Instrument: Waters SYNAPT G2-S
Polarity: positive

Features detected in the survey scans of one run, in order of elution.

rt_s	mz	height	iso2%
884	665.609	2.1e3	-
884	686.585	1.6e3	-
884	215.903	1.4e3	-
884	565.587	1.4e3	-
884	1007.394	1.0e3	-
885	755.278	3.1e3	-
885	689.609	3.0e3	-
885	705.619	2.9e3	-
885	688.620	2.6e3	-
885	751.025	2.1e3	-
885	679.476	2.1e3	-
885	659.648	2.0e3	-
885	781.559	1.8e3	-
885	679.647	1.8e3	-
885	661.599	1.7e3	-
885	547.477	1.5e3	-
885	547.571	1.5e3	-
885	633.591	1.1e3	-
886	764.510	3.9e3	-
886	764.257	3.8e3	-
886	650.957	3.7e3	-
886	791.750	2.5e3	-
886	927.341	2.4e3	-
886	976.214	1.7e3	-
886	411.279	1.6e3	-
886	659.618	1.5e3	-
886	679.809	1.2e3	-
886	731.650	1.1e3	-
886	768.761	9.6e2	-
887	651.124	3.6e3	-
887	651.293	1.6e3	-
887	927.674	1.2e3	-
889	756.282	2.0e3	-
890	653.794	2.2e3	-
890	346.833	8.0e2	-
892	934.013	1.0e3	-
895	263.892	1.4e3	-
